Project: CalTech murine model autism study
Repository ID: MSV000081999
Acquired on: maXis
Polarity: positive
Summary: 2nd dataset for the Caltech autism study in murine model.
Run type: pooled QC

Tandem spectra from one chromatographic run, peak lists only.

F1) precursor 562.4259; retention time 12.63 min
- main peaks (above 10% of base peak): 264.2707, 294.1140, 308.1291, 378.2061, 392.2212, 559.3848, 560.3910, 562.4255
- other peaks (below 10%): 198.0934, 265.2757, 295.1208, 309.1313, 406.2440, 504.3488

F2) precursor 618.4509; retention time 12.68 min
- main peaks (above 10% of base peak): 320.1290, 334.1391, 335.1513, 585.4114, 586.4217, 600.4402, 601.4456, 615.4853, 615.5846, 616.4792, 616.5862, 618.4557
- other peaks (below 10%): 321.1334, 362.1701

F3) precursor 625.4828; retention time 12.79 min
- main peaks (above 10% of base peak): 622.0273, 623.0319, 623.4597, 625.4807
- other peaks (below 10%): 108.0752, 276.2698, 319.2315, 374.2823, 457.3041, 540.0157, 622.3661, 622.4406, 622.5451, 623.5271

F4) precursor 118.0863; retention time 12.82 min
- main peaks (above 10% of base peak): 94.9422, 118.0867

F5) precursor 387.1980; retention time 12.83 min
- main peaks (above 10% of base peak): 250.2218, 385.2567, 385.3491, 387.2007
- other peaks (below 10%): 85.1019, 90.9771, 117.9798, 143.0031, 184.0687, 198.0519, 207.9006, 263.2317, 342.1894, 383.2546

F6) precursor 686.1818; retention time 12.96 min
- main peaks (above 10% of base peak): 223.0651, 225.0437, 285.0114, 299.0604, 355.0719, 356.0714, 371.0998, 372.1018, 373.0902, 429.0898, 682.4518, 683.5167, 684.5283, 686.1856

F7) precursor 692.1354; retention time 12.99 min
- main peaks (above 10% of base peak): 689.4518, 692.1341
- other peaks (below 10%): 223.0627, 225.0485, 297.0834, 300.0607, 356.0667, 357.0644, 371.0997, 373.1029, 374.0925, 689.1699, 689.5062, 690.1776

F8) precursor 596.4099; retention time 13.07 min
- main peaks (above 10% of base peak): 204.1022, 310.3082, 322.1426, 323.1531, 512.3208, 593.4658, 596.4106
- other peaks (below 10%): 189.0824, 309.3255, 348.1572, 362.1729, 378.2040, 513.3218, 593.5893

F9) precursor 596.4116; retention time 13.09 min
- main peaks (above 10% of base peak): 87.0445, 187.0983, 204.1045, 205.0964, 310.3099, 322.1446, 323.1501, 348.1588, 512.3179, 593.5993, 596.4077
- other peaks (below 10%): 117.0925, 173.0867, 594.6018

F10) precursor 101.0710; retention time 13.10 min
- main peaks (above 10% of base peak): 98.0078, 101.0708

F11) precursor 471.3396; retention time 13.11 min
- main peaks (above 10% of base peak): 104.9931, 471.3374
- other peaks (below 10%): 118.0915, 119.0075, 123.1156, 159.1077, 203.0649, 254.2453, 381.2704, 432.3649, 468.3721, 468.5496, 469.3358, 469.4105

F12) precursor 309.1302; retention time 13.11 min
- main peaks (above 10% of base peak): 83.0873, 85.1037, 249.2522, 266.0172, 270.2751, 285.0082, 309.1317
- other peaks (below 10%): 76.0383, 109.1046, 111.1135, 292.0616, 298.0409, 307.1587, 307.3113

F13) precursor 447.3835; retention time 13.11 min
- main peaks (above 10% of base peak): 135.0801, 163.0738, 165.0909, 399.2361, 429.3835, 430.3778, 445.2404, 447.3862
- other peaks (below 10%): 83.0193, 181.1019, 205.1197, 445.3110, 445.3665, 445.4062

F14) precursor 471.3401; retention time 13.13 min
- main peaks (above 10% of base peak): 104.9914, 471.3377
- other peaks (below 10%): 105.9943, 107.0849, 127.0328, 155.0179, 205.0441, 300.2863, 306.8325, 307.1198, 429.9640, 453.2176, 469.3340, 469.3673

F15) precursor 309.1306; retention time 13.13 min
- main peaks (above 10% of base peak): 151.1460, 270.2856, 282.0886, 309.1305
- other peaks (below 10%): 87.0446, 109.0997, 121.0316, 163.1070, 166.0947, 218.9048, 263.2163, 265.1059, 268.2950, 307.1965

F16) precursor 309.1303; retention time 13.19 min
- main peaks (above 10% of base peak): 81.0679, 270.2957, 289.1414, 302.1902, 309.1311
- other peaks (below 10%): 97.1027, 171.1402, 204.0794, 237.1754, 254.0955, 260.8543, 290.2239, 291.1513

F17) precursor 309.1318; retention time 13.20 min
- main peaks (above 10% of base peak): 133.0995, 140.0687, 173.1321, 287.9809, 307.1622, 309.1287
- other peaks (below 10%): 82.9443, 165.1645, 210.1212, 225.0378, 247.1766, 265.1762, 271.2851, 296.6763

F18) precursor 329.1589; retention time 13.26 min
- main peaks (above 10% of base peak): 81.0715, 109.0998, 133.0647, 194.9593, 259.8786, 263.8863, 264.9107, 273.0940, 280.9032, 281.9006, 286.9140, 290.1274, 304.9193, 327.1409

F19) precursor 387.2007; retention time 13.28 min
- main peaks (above 10% of base peak): 341.1938, 385.2502, 385.2980, 387.1993
- other peaks (below 10%): 80.9471, 214.1237, 217.1927, 221.8546, 225.2204, 277.0438, 330.2491, 338.3395, 342.2051, 352.2703

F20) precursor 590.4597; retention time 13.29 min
- main peaks (above 10% of base peak): 294.1142, 308.1242, 378.2020, 587.5528, 588.5500, 590.4555
- other peaks (below 10%): 309.1303, 310.3107, 348.2485, 350.1711, 392.2282, 574.4203, 587.4991, 588.4528

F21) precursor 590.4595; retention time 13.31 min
- main peaks (above 10% of base peak): 294.1104, 308.1257, 575.4329, 587.5439, 588.5522, 590.4585
- other peaks (below 10%): 264.2703, 295.1198, 364.1947, 420.2558, 574.4183, 588.3775, 588.4377, 588.8793

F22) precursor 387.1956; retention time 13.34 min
- main peaks (above 10% of base peak): 121.0935, 147.0104, 229.0464, 321.2605, 341.1982, 385.2531, 387.1978
- other peaks (below 10%): 99.0468, 113.0578, 123.0792, 318.9921, 340.3367, 368.1044, 385.1349

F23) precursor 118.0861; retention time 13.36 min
- main peaks (above 10% of base peak): 116.9720, 118.0866
- other peaks (below 10%): 117.0668, 117.9625, 117.9786

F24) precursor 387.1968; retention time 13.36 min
- main peaks (above 10% of base peak): 341.1921, 385.2560, 387.2017
- other peaks (below 10%): 143.9555, 176.0777, 223.0723, 263.1524, 284.1101, 342.1607, 344.9951, 345.1210, 367.3260, 385.1557, 385.3512

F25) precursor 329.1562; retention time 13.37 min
- main peaks (above 10% of base peak): 194.8685, 239.2205, 262.8963, 263.8948, 327.1879, 329.1562
- other peaks (below 10%): 195.0414, 217.0898, 244.8922, 253.9031, 281.8754, 281.9099, 304.9035, 315.2742

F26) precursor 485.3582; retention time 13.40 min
- main peaks (above 10% of base peak): 119.0085, 485.3590
- other peaks (below 10%): 104.9903, 133.0272, 192.2037, 214.9947, 235.1502, 249.9809, 265.1386, 411.3179, 429.7409, 466.3026, 467.2918, 483.4104

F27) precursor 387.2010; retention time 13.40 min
- main peaks (above 10% of base peak): 341.1953, 385.2504, 385.2906, 387.1996
- other peaks (below 10%): 97.0640, 133.9723, 140.1193, 258.2267, 271.0547, 317.2527, 348.9836, 385.1608, 385.2162, 385.3462

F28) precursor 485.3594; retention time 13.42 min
- main peaks (above 10% of base peak): 119.0090, 485.3539
- other peaks (below 10%): 81.0674, 83.0852, 104.9942, 133.0203, 180.0840, 254.2471, 271.0462, 297.1803, 330.2634, 345.8433, 375.8755, 483.3380

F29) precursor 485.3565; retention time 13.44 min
- main peaks (above 10% of base peak): 119.0064, 485.3569
- other peaks (below 10%): 117.0904, 133.0836, 148.1193, 148.9336, 184.9884, 218.1435, 258.1004, 273.1092, 314.9738, 355.0640, 417.4261, 482.3953

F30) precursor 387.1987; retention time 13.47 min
- main peaks (above 10% of base peak): 385.2523, 387.1995
- other peaks (below 10%): 117.9569, 126.1272, 213.1567, 268.0169, 319.9539, 326.1407, 327.2986, 350.0471, 384.3557, 385.2065, 385.3065, 385.3610

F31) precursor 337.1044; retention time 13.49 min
- main peaks (above 10% of base peak): 85.1006, 149.0907, 151.9187, 225.1302, 247.2462, 262.1868, 317.2989, 335.1686, 335.2139, 337.1052
- other peaks (below 10%): 128.1040, 193.1280, 294.1359, 319.2740

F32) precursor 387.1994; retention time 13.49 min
- main peaks (above 10% of base peak): 341.1895, 385.2531, 385.2851, 387.1967
- other peaks (below 10%): 125.0189, 173.1105, 187.0053, 205.1948, 304.3006, 313.2651, 338.3454, 372.8135, 378.7607, 381.8304

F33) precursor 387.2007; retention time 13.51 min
- main peaks (above 10% of base peak): 385.2468, 385.2833, 387.1992
- other peaks (below 10%): 80.9474, 168.0751, 185.1316, 213.1610, 225.1152, 241.2004, 287.1637, 304.9796, 310.8671, 339.3574, 370.9557

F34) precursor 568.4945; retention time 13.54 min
- main peaks (above 10% of base peak): 76.0403, 251.2326, 282.2763, 310.3102, 326.2718, 327.2754, 344.2784, 345.2816, 565.5585, 566.5726, 568.4977
- other peaks (below 10%): 109.1028, 233.2265, 327.3397

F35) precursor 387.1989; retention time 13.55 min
- main peaks (above 10% of base peak): 341.1965, 385.2506, 387.1989
- other peaks (below 10%): 191.1783, 211.0291, 215.0217, 229.2285, 233.1555, 251.0132, 302.0731, 340.3487, 368.3154, 375.2280, 385.3044

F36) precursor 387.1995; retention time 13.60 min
- main peaks (above 10% of base peak): 341.2017, 385.2557, 387.1997
- other peaks (below 10%): 120.0911, 153.0630, 154.1599, 194.1297, 237.1613, 260.0953, 339.3114, 364.2035, 368.2585, 385.1329, 385.2205

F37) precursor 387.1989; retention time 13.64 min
- main peaks (above 10% of base peak): 385.1968, 385.2568, 387.2003
- other peaks (below 10%): 80.9491, 129.0525, 137.0656, 193.1349, 201.0039, 205.0296, 218.0523, 223.0968, 341.2062, 342.1841, 385.3678

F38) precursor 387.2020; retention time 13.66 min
- main peaks (above 10% of base peak): 385.2556, 385.2974, 387.1990
- other peaks (below 10%): 84.0015, 115.9651, 125.0977, 172.9873, 207.0685, 216.9206, 245.0849, 249.2463, 284.1005, 296.8339, 341.1955

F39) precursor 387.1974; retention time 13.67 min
- main peaks (above 10% of base peak): 341.1990, 385.2593, 387.1970
- other peaks (below 10%): 139.9317, 148.9789, 203.0558, 231.0713, 267.2534, 273.0496, 287.1115, 331.1402, 343.2117, 349.2757, 366.2612

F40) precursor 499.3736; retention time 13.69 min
- main peaks (above 10% of base peak): 133.0224, 499.3727
- other peaks (below 10%): 92.9469, 125.1335, 151.0359, 190.1036, 244.2647, 315.2970, 373.2036, 374.0159, 399.2389, 411.3257, 412.3257, 466.7018

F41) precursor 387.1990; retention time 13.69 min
- main peaks (above 10% of base peak): 385.2553, 387.1951
- other peaks (below 10%): 128.1055, 145.0467, 183.0302, 193.9875, 223.0081, 264.1315, 273.1684, 329.1484, 333.0688, 342.2031, 342.9710, 385.3077

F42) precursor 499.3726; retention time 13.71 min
- main peaks (above 10% of base peak): 133.0220, 499.3717
- other peaks (below 10%): 87.0417, 101.0708, 110.0992, 147.0075, 180.0383, 223.2182, 244.2600, 301.1463, 408.3314, 411.3195, 454.2768, 497.2877

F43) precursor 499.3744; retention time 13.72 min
- main peaks (above 10% of base peak): 133.0230, 499.3720
- other peaks (below 10%): 87.0438, 129.0636, 149.1264, 151.0360, 283.0606, 375.2947, 411.2902, 411.3241, 475.4125, 496.2818, 496.4031, 496.4524

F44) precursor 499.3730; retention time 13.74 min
- main peaks (above 10% of base peak): 133.0229, 499.3738
- other peaks (below 10%): 87.0464, 104.9901, 119.0057, 144.9738, 151.0376, 152.9985, 171.0158, 411.3167, 454.2045, 460.8293, 480.7964, 497.3646

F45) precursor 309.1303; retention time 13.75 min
- main peaks (above 10% of base peak): 307.1792, 309.1306
- other peaks (below 10%): 95.0609, 142.8992, 143.0140, 151.0773, 222.0972, 239.1985, 301.9946, 307.1207, 307.1473, 307.2650

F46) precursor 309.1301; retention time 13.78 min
- main peaks (above 10% of base peak): 140.0690, 309.1294
- other peaks (below 10%): 90.9772, 121.1006, 141.0111, 143.0107, 162.9964, 237.1074, 265.0904, 306.7404, 307.1819, 307.2326

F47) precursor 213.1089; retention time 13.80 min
- main peaks (above 10% of base peak): 130.0862, 131.1004, 161.9688, 191.9757, 196.1333, 213.1072
- other peaks (below 10%): 140.1099

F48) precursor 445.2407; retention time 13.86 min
- main peaks (above 10% of base peak): 443.3275, 445.2375
- other peaks (below 10%): 86.1063, 97.9981, 121.0629, 137.0334, 139.0751, 193.1990, 210.0316, 401.1918, 402.0102, 409.1270, 419.3800, 443.2476

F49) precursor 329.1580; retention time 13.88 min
- main peaks (above 10% of base peak): 90.9761, 329.1568
- other peaks (below 10%): 158.9631, 161.0261, 212.8796, 245.0696, 245.8305, 265.8856, 277.2089, 281.8998, 283.1507, 306.9939, 327.1606, 327.2850

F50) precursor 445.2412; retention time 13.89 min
- main peaks (above 10% of base peak): 289.2895, 443.3004, 445.2397
- other peaks (below 10%): 81.0728, 90.9788, 135.0039, 152.1573, 175.0358, 221.1325, 226.9527, 259.1741, 399.2435, 415.2402, 443.2678

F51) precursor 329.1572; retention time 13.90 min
- main peaks (above 10% of base peak): 90.9766, 258.8900, 263.8915, 305.9720, 327.2299, 329.1555
- other peaks (below 10%): 80.9496, 132.9595, 166.1701, 173.0630, 214.8731, 270.2245, 283.1316, 327.1887

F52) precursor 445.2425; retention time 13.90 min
- main peaks (above 10% of base peak): 443.3462, 445.2435
- other peaks (below 10%): 85.0271, 139.0755, 177.1109, 193.0862, 218.9277, 225.1139, 239.9128, 277.0554, 341.1902, 399.2347, 406.9252, 438.3705

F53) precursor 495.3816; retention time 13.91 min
- main peaks (above 10% of base peak): 95.0908, 98.1074, 107.0852, 134.9730, 137.1011, 187.0267, 230.0928, 332.1741, 453.3324, 460.2914, 466.3335, 493.2168, 493.3054, 495.3776

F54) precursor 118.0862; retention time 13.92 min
- main peaks (above 10% of base peak): 118.0859
- other peaks (below 10%): 100.0764

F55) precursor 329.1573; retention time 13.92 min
- main peaks (above 10% of base peak): 81.0724, 90.9767, 131.0870, 155.1440, 191.9061, 240.8671, 244.8795, 263.8940, 265.8880, 282.2653, 315.2140, 323.2634, 327.1756, 329.1579

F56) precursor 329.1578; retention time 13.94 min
- main peaks (above 10% of base peak): 158.9623, 175.1064, 245.8824, 281.8808, 283.1525, 329.1568
- other peaks (below 10%): 90.9746, 91.0531, 235.8919, 240.8744, 244.1358, 263.8829, 286.9705, 305.9693

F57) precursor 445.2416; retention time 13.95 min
- main peaks (above 10% of base peak): 399.2393, 443.3327, 445.2411
- other peaks (below 10%): 90.9784, 139.0731, 166.0913, 167.1719, 181.1881, 184.8893, 215.9662, 218.9203, 344.2049, 352.3257, 443.2676

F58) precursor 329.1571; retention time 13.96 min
- main peaks (above 10% of base peak): 217.8860, 235.8822, 263.8904, 265.8877, 281.9010, 283.1443, 286.9033, 327.1819, 329.1566
- other peaks (below 10%): 232.8878, 256.8878, 288.1589, 304.9210, 326.9920

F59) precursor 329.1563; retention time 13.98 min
- main peaks (above 10% of base peak): 90.9764, 158.9655, 329.1554
- other peaks (below 10%): 91.0549, 118.9662, 194.8696, 207.1283, 233.8319, 243.8800, 263.8958, 264.8848, 281.9008, 304.9929, 327.2030

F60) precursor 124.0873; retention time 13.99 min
- main peaks (above 10% of base peak): 124.0864
- other peaks (below 10%): 121.9585

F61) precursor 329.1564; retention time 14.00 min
- main peaks (above 10% of base peak): 90.9763, 99.0450, 158.9638, 184.8870, 208.8631, 208.9118, 245.8778, 258.9040, 281.9048, 282.2788, 329.1571
- other peaks (below 10%): 118.9682, 132.9812, 162.9861

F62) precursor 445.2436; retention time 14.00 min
- main peaks (above 10% of base peak): 399.2412, 443.3384, 445.2386
- other peaks (below 10%): 110.1062, 139.0702, 165.0896, 193.0841, 277.1531, 317.9384, 364.2913, 385.1755, 400.2454, 415.2549, 443.2929

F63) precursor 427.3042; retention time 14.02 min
- main peaks (above 10% of base peak): 165.0874, 185.8907, 427.3043
- other peaks (below 10%): 90.9720, 110.0553, 139.0374, 177.0946, 205.0435, 226.9482, 258.0163, 404.9911, 414.3470, 425.2326, 425.2762

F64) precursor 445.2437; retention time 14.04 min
- main peaks (above 10% of base peak): 137.0610, 166.0639, 399.2411, 443.3301, 445.2411
- other peaks (below 10%): 83.0852, 123.0542, 226.9557, 240.0887, 385.2198, 395.3342, 398.2995, 402.9697, 443.2681

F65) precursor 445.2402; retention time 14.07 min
- main peaks (above 10% of base peak): 443.2991, 443.3328, 445.2407
- other peaks (below 10%): 209.9254, 209.9777, 217.0902, 218.9146, 343.7506, 361.0141, 382.0164, 384.9622, 399.2430, 400.2321, 419.9961

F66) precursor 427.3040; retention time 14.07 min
- main peaks (above 10% of base peak): 85.0999, 90.9773, 164.8987, 165.0853, 425.2066, 427.3033
- other peaks (below 10%): 135.0045, 201.0216, 258.1455, 339.1583, 415.2078, 425.2573, 425.2865, 425.3150

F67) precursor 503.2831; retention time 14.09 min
- main peaks (above 10% of base peak): 457.2833, 501.3276, 503.2813
- other peaks (below 10%): 80.9483, 162.0184, 304.3190, 357.1701, 366.1333, 386.9588, 411.2702, 458.2674, 500.3753, 500.4077, 501.2636

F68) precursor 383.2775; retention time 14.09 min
- main peaks (above 10% of base peak): 87.0446, 251.1248, 274.9276, 381.2737, 383.2769
- other peaks (below 10%): 109.0965, 151.1412, 154.9986, 173.0875, 176.9997, 191.0744, 203.1333, 209.9117, 364.2531

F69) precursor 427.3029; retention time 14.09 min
- main peaks (above 10% of base peak): 90.9757, 427.3016
- other peaks (below 10%): 80.9468, 81.0535, 135.1157, 162.9931, 177.0899, 233.1506, 258.8900, 358.0066, 365.2339, 396.8042, 402.8948, 425.2702

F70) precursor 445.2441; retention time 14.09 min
- main peaks (above 10% of base peak): 137.0599, 399.2161, 443.3098, 443.3425, 445.2427
- other peaks (below 10%): 150.0399, 170.1135, 185.0430, 197.0736, 199.1518, 216.1438, 218.9304, 224.1157, 275.0289

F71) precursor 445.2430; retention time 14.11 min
- main peaks (above 10% of base peak): 123.1236, 391.1270, 399.2335, 428.3682, 443.2798, 443.3322, 445.2384
- other peaks (below 10%): 135.0574, 177.1610, 218.9222, 312.2739, 316.9763, 390.6984, 398.8245

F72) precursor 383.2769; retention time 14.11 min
- main peaks (above 10% of base peak): 114.0903, 120.9909, 163.1961, 277.1312, 295.0609, 383.2757
- other peaks (below 10%): 243.1640, 267.1151, 271.1639, 283.1441, 325.2065, 338.3473, 358.1798, 378.7923

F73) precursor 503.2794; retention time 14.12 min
- main peaks (above 10% of base peak): 457.2841, 503.2805
- other peaks (below 10%): 111.1150, 183.0262, 211.0849, 216.9227, 252.1295, 265.2568, 289.1275, 316.2115, 418.9848, 500.4817, 501.3216, 501.3649

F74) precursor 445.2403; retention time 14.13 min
- main peaks (above 10% of base peak): 443.2937, 443.3303, 445.2399
- other peaks (below 10%): 139.0762, 157.0820, 213.1013, 335.1203, 341.1938, 378.9172, 382.2021, 389.2231, 400.7885, 427.3665, 438.0033

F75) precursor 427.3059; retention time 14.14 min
- main peaks (above 10% of base peak): 427.3068
- other peaks (below 10%): 83.0888, 90.9774, 93.0320, 119.0861, 131.0872, 137.0930, 165.0881, 238.1415, 258.8850, 379.2089, 425.1934, 425.2391, 425.3802

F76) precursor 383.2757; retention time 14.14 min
- main peaks (above 10% of base peak): 80.9479, 383.2800
- other peaks (below 10%): 176.0047, 181.1268, 184.9794, 197.0645, 203.1234, 228.1216, 250.0344, 254.9864, 317.1418, 324.6923, 344.9909, 381.3321

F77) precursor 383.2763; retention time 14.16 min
- main peaks (above 10% of base peak): 206.1112, 321.3098, 381.2533, 383.2767
- other peaks (below 10%): 133.0999, 145.0994, 183.0403, 208.9025, 216.9209, 287.2413, 297.1982, 323.9892, 343.2018, 381.1349

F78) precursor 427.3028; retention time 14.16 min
- main peaks (above 10% of base peak): 427.3038
- other peaks (below 10%): 151.9794, 180.1121, 226.9507, 233.1452, 245.1930, 256.2660, 258.8944, 319.1898, 346.7468, 355.0766, 379.2104, 386.9367, 409.0895

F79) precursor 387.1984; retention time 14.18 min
- main peaks (above 10% of base peak): 341.1924, 385.2146, 385.2555, 387.1961
- other peaks (below 10%): 127.0719, 162.9098, 271.0926, 273.0360, 318.9537, 329.2170, 340.7810, 340.9016, 342.1963, 385.1465

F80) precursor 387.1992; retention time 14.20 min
- main peaks (above 10% of base peak): 385.2567, 385.2879, 387.2003
- other peaks (below 10%): 80.9437, 125.1171, 176.0260, 216.9127, 216.9401, 220.9557, 282.9898, 299.2108, 325.3130, 343.9713, 385.2242

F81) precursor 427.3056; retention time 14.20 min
- main peaks (above 10% of base peak): 90.9771, 93.0684, 427.3003
- other peaks (below 10%): 156.9833, 160.1013, 165.0939, 178.1131, 203.1050, 216.9191, 226.9527, 240.1890, 253.9050, 261.2271, 386.9455

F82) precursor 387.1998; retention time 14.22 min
- main peaks (above 10% of base peak): 385.2558, 385.3027, 387.1986
- other peaks (below 10%): 80.9479, 82.9448, 172.1007, 184.8893, 231.9174, 271.0056, 341.1420, 341.1891, 363.0423, 384.2610, 385.1752

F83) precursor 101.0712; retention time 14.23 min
- main peaks (above 10% of base peak): 101.0711
- other peaks (below 10%): 94.9467

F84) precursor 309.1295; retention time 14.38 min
- main peaks (above 10% of base peak): 122.0345, 205.1965, 266.9728, 293.2103, 307.3096, 309.1306
- other peaks (below 10%): 80.9402, 123.0461, 128.9563, 138.9052, 238.9047, 267.1010, 287.9788, 307.1770

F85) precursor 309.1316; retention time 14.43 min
- main peaks (above 10% of base peak): 309.1317
- other peaks (below 10%): 82.9461, 139.1502, 172.9792, 175.0348, 214.8881, 240.1357, 244.8434, 268.2723, 270.9692, 304.1488, 307.1856

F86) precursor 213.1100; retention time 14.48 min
- main peaks (above 10% of base peak): 130.0857, 152.0979, 171.0962, 213.1080
- other peaks (below 10%): 154.1198, 170.1927, 195.1351

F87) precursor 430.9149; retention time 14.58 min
- main peaks (above 10% of base peak): 90.9772, 158.9626, 226.9524, 429.2790, 429.3144
- other peaks (below 10%): 85.0999, 161.0214, 235.1730, 241.1037, 264.8146, 355.2768, 362.9023, 428.3311, 429.3710

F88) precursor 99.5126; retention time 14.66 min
- main peaks (above 10% of base peak): 88.0040, 97.0103
- other peaks (below 10%): 87.0033, 96.9884, 98.0094

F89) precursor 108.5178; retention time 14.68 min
- main peaks (above 10% of base peak): 79.0003, 82.8679, 85.0081, 87.0031, 88.0029, 97.0116, 98.0133, 104.0387, 105.0182, 106.0142
- other peaks (below 10%): 77.9989, 96.0101, 100.0144

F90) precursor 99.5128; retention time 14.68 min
- main peaks (above 10% of base peak): 88.0060, 97.0098, 98.0053
- other peaks (below 10%): 96.0090

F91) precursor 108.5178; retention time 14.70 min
- main peaks (above 10% of base peak): 87.0040, 96.0101, 97.0104, 98.0140, 106.0144
- other peaks (below 10%): 83.0610, 85.0029, 90.9503, 92.9666, 95.0113, 95.9547, 99.9457
